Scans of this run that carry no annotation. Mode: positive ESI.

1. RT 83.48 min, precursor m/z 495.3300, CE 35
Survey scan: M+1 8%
183.990  299;
476.430  999;
477.403  793

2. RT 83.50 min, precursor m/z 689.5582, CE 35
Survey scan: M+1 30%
612.326  105;
645.613  54;
670.918  65;
671.564  999

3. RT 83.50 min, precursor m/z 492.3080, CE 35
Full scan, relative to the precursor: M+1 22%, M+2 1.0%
183.979  171;
337.416  46;
338.332  171;
475.198  240;
476.450  999

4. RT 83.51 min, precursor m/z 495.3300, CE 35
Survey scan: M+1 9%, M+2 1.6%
184.007  369;
185.089  42;
476.416  989;
477.474  999

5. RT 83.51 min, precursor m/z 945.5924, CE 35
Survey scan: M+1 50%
337.322  112;
453.984  33;
474.337  106;
492.231  999;
706.457  58;
809.647  32;
823.614  106;
884.633  105;
902.640  30

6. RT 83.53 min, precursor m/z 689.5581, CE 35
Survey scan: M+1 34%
555.184  31;
671.483  999

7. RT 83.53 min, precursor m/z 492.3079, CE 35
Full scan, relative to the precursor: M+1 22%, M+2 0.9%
183.994  161;
338.318  132;
339.354  41;
475.334  189;
476.391  999

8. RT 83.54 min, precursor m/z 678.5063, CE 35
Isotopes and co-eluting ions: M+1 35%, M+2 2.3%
285.087  169;
326.206  146;
343.399  384;
349.405  197;
364.315  284;
422.457  531;
450.447  474;
468.487  159;
495.471  297;
496.182  163;
511.772  138;
514.576  340;
537.569  98;
629.504  331;
659.399  999;
660.890  530

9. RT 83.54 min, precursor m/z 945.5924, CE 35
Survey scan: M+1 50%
263.408  315;
337.445  750;
474.438  855;
492.285  999;
823.629  378

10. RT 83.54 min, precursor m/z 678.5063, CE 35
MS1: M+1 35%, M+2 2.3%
307.197  103;
323.668  120;
422.331  655;
440.483  132;
450.432  530;
453.845  72;
479.047  438;
488.118  102;
493.551  101;
495.240  64;
496.346  999;
497.395  91;
507.282  194;
522.682  118;
583.348  39;
602.551  319;
626.641  33;
635.510  72;
642.583  132;
660.671  194;
661.462  717

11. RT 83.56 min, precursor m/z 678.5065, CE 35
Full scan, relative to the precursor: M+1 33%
288.697  309;
423.428  413;
440.084  999;
478.490  370;
479.877  287;
494.536  986;
496.432  413;
517.235  253;
553.665  243;
572.878  946;
619.335  539;
636.277  676;
661.020  429;
662.628  837

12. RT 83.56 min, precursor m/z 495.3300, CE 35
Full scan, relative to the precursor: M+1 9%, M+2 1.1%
184.049  211;
185.127  46;
476.397  531;
477.381  999

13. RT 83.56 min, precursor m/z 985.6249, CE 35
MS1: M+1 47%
474.275  67;
475.212  87;
476.322  90;
492.225  635;
493.208  809;
494.386  999;
823.505  65;
890.698  55;
910.073  43

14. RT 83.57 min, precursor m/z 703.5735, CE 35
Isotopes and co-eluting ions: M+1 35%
247.259  55;
563.841  71;
564.638  48;
686.528  999;
687.542  223;
688.979  34

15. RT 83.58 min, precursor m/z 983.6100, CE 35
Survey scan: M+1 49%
337.392  94;
474.272  171;
492.302  999;
628.988  30;
847.517  30;
922.404  75

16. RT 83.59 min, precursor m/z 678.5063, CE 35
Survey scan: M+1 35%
446.532  141;
450.318  202;
468.358  82;
478.562  586;
496.575  159;
497.386  323;
537.303  52;
538.540  53;
633.389  177;
660.230  106;
661.588  999;
662.472  698

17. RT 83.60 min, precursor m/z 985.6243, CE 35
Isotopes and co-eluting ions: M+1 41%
337.307  76;
475.240  98;
492.346  971;
493.361  999;
494.413  876;
551.478  47;
742.194  67;
886.932  100;
909.210  41;
910.247  62;
925.649  64

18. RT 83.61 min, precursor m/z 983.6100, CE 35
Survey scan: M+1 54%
337.419  107;
474.309  90;
492.304  999;
569.433  31;
847.571  38;
908.645  77

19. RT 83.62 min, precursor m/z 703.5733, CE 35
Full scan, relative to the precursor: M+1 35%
277.142  36;
332.922  31;
340.779  60;
367.391  33;
425.465  46;
509.247  158;
564.655  65;
617.073  59;
626.539  34;
674.848  71;
686.530  999;
687.537  395

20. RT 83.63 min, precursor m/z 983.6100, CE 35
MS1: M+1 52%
346.336  77;
473.804  61;
474.564  37;
492.349  999;
861.808  55;
890.401  270

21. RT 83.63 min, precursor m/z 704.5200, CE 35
365.370  60;
578.911  45;
626.388  68;
685.407  999;
686.399  129

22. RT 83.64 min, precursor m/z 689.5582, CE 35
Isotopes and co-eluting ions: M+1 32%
201.033  200;
353.248  344;
547.120  552;
550.507  509;
559.241  195;
561.700  679;
573.225  999;
614.903  324;
672.671  125;
673.502  192

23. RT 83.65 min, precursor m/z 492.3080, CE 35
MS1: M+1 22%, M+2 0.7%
337.390  879;
474.255  999

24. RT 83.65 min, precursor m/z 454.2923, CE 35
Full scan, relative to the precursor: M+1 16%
313.329  999;
436.149  62

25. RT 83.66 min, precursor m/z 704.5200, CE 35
364.356  48;
486.404  33;
626.583  136;
627.767  49;
658.596  34;
685.480  999;
686.626  393

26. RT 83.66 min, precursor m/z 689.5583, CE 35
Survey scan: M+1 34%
319.242  151;
330.748  76;
392.282  328;
409.390  82;
417.200  117;
521.574  41;
522.664  90;
550.318  222;
569.598  174;
585.458  120;
603.213  68;
618.936  106;
632.016  49;
637.389  35;
672.500  999;
673.541  856;
674.223  90

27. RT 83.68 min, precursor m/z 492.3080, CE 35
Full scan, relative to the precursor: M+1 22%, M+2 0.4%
337.369  839;
474.259  999

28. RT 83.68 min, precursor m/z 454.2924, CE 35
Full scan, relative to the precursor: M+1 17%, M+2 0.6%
313.272  999;
436.228  82

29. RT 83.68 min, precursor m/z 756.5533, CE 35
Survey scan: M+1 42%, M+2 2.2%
262.078  695;
315.340  76;
419.679  214;
455.406  172;
493.991  383;
501.086  61;
502.538  119;
518.609  629;
563.752  130;
573.493  68;
614.424  779;
615.681  999;
655.366  55;
689.249  142;
702.703  96;
738.255  347;
738.903  114;
746.954  289

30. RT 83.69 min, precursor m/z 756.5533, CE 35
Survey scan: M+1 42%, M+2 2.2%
261.894  999;
306.290  110;
421.129  156;
445.290  119;
453.412  157;
460.940  579;
476.383  156;
478.509  142;
495.695  184;
500.519  132;
501.466  323;
503.891  120;
518.544  722;
531.330  175;
564.605  101;
587.075  297;
616.591  249;
620.210  387;
624.861  160;
698.589  83;
739.986  614

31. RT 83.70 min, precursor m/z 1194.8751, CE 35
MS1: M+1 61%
536.388  376;
584.141  591;
689.414  999;
701.763  838;
713.788  547;
932.828  609;
971.238  406;
1052.677  473;
1126.473  193;
1133.671  836

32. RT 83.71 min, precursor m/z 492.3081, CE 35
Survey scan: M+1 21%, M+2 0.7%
337.320  845;
474.239  999

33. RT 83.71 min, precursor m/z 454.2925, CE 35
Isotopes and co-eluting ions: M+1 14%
313.287  999;
436.175  65

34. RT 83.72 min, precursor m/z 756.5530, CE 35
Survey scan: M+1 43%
252.203  432;
261.963  322;
333.397  150;
347.400  142;
409.351  523;
458.322  176;
470.109  316;
476.468  219;
481.425  138;
494.461  999;
496.407  212;
500.391  127;
502.532  764;
520.159  530;
549.577  227;
599.665  432;
614.484  391;
615.724  192;
636.323  361;
673.459  161;
715.268  352;
721.422  243;
726.954  530;
738.471  419;
753.937  189

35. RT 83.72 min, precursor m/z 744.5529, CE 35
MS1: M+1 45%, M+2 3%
603.521  999;
726.516  35;
727.365  44

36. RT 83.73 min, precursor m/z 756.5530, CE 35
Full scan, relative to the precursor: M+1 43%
244.099  229;
262.297  999;
329.979  444;
495.323  698;
497.528  592;
502.362  354;
518.252  307;
544.930  913;
574.495  367;
583.432  137;
602.059  349;
616.469  149;
698.363  341;
711.678  192

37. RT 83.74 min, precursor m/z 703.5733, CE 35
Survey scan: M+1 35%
364.238  90;
664.013  38;
684.404  43;
685.568  999

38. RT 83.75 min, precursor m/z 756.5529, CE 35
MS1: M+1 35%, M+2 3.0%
317.395  576;
392.397  150;
393.451  283;
444.091  292;
478.401  218;
496.436  346;
502.390  999;
518.226  148;
527.414  94;
560.513  311;
561.376  324;
573.291  217;
594.352  358;
613.618  148;
614.431  787;
615.532  311;
622.482  297;
640.630  159;
664.370  247;
696.339  373;
697.318  107;
712.490  148;
725.108  75;
726.568  148;
737.357  165;
738.425  99

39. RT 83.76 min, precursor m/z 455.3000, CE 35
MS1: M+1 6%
313.338  999;
314.302  938;
436.156  63;
437.255  76

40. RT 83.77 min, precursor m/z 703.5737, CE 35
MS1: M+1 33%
364.341  143;
626.544  82;
644.480  36;
685.528  999

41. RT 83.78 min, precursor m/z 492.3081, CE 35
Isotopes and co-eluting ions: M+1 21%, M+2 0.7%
337.303  440;
338.323  751;
474.306  416;
475.267  999

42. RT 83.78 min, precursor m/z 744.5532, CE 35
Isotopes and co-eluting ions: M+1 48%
603.024  79;
603.643  999;
726.704  53

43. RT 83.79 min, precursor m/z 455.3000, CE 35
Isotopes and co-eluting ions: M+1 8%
313.299  999;
314.293  744;
436.207  79;
437.331  72

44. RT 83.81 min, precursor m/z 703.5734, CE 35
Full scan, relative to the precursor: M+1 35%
541.538  31;
626.456  66;
685.468  999;
686.538  119

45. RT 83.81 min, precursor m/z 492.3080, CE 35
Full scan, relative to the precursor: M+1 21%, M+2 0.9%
337.328  855;
338.391  455;
474.279  999;
475.339  620

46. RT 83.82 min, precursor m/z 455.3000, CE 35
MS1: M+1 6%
313.291  999;
314.275  675;
436.244  117;
437.268  51

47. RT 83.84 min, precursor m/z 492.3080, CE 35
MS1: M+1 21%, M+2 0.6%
337.299  608;
338.350  900;
474.295  703;
475.267  999

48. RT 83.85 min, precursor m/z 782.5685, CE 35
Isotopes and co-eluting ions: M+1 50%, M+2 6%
262.108  999;
263.216  184;
382.333  349;
434.870  173;
502.260  138;
503.030  198;
504.690  52;
516.469  536;
517.781  86;
518.416  259;
605.298  120;
641.697  552;
642.338  52;
661.627  82;
684.520  165;
739.574  117;
746.233  712;
764.707  870

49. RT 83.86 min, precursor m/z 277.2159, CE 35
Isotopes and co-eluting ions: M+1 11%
92.958  111;
95.085  117;
106.992  208;
120.979  350;
135.106  888;
146.992  161;
149.064  910;
161.032  258;
163.081  548;
167.084  150;
171.150  82;
173.133  104;
175.081  118;
177.138  169;
181.130  250;
185.216  109;
189.193  77;
193.156  176;
195.145  282;
203.157  255;
207.147  394;
213.050  150;
217.082  127;
221.161  470;
231.237  307;
235.243  482;
241.253  776;
259.258  999

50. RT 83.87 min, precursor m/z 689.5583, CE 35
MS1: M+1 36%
364.353  35;
503.528  35;
671.440  999

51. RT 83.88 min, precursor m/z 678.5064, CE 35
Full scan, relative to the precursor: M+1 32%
365.387  210;
422.479  999;
440.418  147;
441.282  209;
450.487  199;
468.225  429;
477.697  61;
478.342  259;
505.527  125;
521.301  125;
536.906  96;
537.573  165;
552.783  109;
558.477  289;
580.311  122;
590.475  167;
603.235  75;
631.980  56;
632.779  159;
659.717  399;
660.640  220;
661.737  282

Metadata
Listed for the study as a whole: food metagenome, blank sample
Instrument: LTQ-FT (Thermo Fisher Scientific)
Sample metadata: organism: food metagenome; food: Bread
Project: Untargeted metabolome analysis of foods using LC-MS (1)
